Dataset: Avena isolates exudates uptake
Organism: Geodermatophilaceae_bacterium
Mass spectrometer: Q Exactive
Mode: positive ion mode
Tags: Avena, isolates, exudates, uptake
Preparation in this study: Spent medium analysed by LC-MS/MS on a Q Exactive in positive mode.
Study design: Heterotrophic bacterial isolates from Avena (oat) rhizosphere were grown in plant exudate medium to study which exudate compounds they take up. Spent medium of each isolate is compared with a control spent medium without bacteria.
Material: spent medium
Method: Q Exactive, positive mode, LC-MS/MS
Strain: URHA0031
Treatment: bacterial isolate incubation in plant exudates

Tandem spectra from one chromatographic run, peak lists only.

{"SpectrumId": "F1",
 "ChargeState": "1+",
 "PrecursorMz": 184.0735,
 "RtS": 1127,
 "peakList": [
  {"mass": 60.0818, "I": 6},
  {"mass": 86.0973, "I": 25},
  {"mass": 125.0003, "I": 13},
  {"mass": 184.0739, "I": 100}
]}

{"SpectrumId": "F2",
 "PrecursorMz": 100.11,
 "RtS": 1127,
 "peakList": [
  {"mass": 55.0554, "I": 38},
  {"mass": 56.9658, "I": 12},
  {"mass": 59.0615, "I": 100},
  {"mass": 71.9528, "I": 5},
  {"mass": 83.0864, "I": 89},
  {"mass": 100.1127, "I": 28}
]}

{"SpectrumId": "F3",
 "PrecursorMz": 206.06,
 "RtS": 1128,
 "peakList": [
  {"mass": 57.0710, "I": 14},
  {"mass": 86.0976, "I": 5},
  {"mass": 116.0535, "I": 40},
  {"mass": 142.0352, "I": 6},
  {"mass": 146.9823, "I": 54},
  {"mass": 149.0239, "I": 100},
  {"mass": 150.0273, "I": 16}
]}

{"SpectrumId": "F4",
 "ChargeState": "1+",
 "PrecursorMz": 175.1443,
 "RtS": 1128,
 "peakList": [
  {"mass": 70.0660, "I": 9},
  {"mass": 84.0817, "I": 74},
  {"mass": 98.9849, "I": 29},
  {"mass": 114.0555, "I": 11},
  {"mass": 130.0867, "I": 100},
  {"mass": 130.1233, "I": 18},
  {"mass": 175.1447, "I": 88}
]}

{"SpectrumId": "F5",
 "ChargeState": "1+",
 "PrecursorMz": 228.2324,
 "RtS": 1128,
 "peakList": [
  {"mass": 52.0346, "I": 2},
  {"mass": 62.0266, "I": 3},
  {"mass": 71.0657, "I": 2},
  {"mass": 83.0864, "I": 4},
  {"mass": 114.9624, "I": 4},
  {"mass": 128.9547, "I": 4},
  {"mass": 154.0249, "I": 3},
  {"mass": 168.9640, "I": 13},
  {"mass": 228.2327, "I": 100}
]}

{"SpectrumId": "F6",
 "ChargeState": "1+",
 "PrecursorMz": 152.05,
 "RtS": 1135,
 "peakList": [
  {"mass": 58.0663, "I": 14},
  {"mass": 59.0740, "I": 17},
  {"mass": 103.1150, "I": 1},
  {"mass": 152.0478, "I": 100}
]}

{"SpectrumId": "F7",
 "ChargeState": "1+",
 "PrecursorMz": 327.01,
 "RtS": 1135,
 "peakList": [
  {"mass": 98.9850, "I": 100},
  {"mass": 174.9930, "I": 59},
  {"mass": 251.0011, "I": 21}
]}

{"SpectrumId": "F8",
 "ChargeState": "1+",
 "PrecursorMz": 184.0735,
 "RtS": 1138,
 "peakList": [
  {"mass": 60.0818, "I": 7},
  {"mass": 86.0973, "I": 25},
  {"mass": 125.0004, "I": 13},
  {"mass": 184.0739, "I": 100}
]}

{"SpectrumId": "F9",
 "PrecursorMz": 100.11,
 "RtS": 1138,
 "peakList": [
  {"mass": 55.0554, "I": 43},
  {"mass": 56.9658, "I": 11},
  {"mass": 59.0615, "I": 100},
  {"mass": 60.0454, "I": 5},
  {"mass": 71.9528, "I": 7},
  {"mass": 83.0864, "I": 89},
  {"mass": 100.1127, "I": 23}
]}

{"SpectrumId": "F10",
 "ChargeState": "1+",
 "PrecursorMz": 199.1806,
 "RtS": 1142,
 "peakList": [
  {"mass": 69.0709, "I": 12},
  {"mass": 74.0974, "I": 100},
  {"mass": 100.0764, "I": 24},
  {"mass": 111.1176, "I": 15},
  {"mass": 175.9852, "I": 10},
  {"mass": 199.1812, "I": 67}
]}

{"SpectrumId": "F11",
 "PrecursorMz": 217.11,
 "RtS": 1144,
 "peakList": [
  {"mass": 52.9489, "I": 3},
  {"mass": 98.9852, "I": 5},
  {"mass": 111.0448, "I": 22},
  {"mass": 130.0315, "I": 5},
  {"mass": 155.0707, "I": 36},
  {"mass": 173.0811, "I": 36},
  {"mass": 198.9756, "I": 8},
  {"mass": 199.0960, "I": 5},
  {"mass": 212.8760, "I": 5},
  {"mass": 217.1069, "I": 100}
]}

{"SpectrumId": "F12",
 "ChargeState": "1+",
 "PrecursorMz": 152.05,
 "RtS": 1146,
 "peakList": [
  {"mass": 58.0662, "I": 15},
  {"mass": 59.0740, "I": 23},
  {"mass": 95.8611, "I": 1},
  {"mass": 134.0605, "I": 1},
  {"mass": 152.0477, "I": 100}
]}
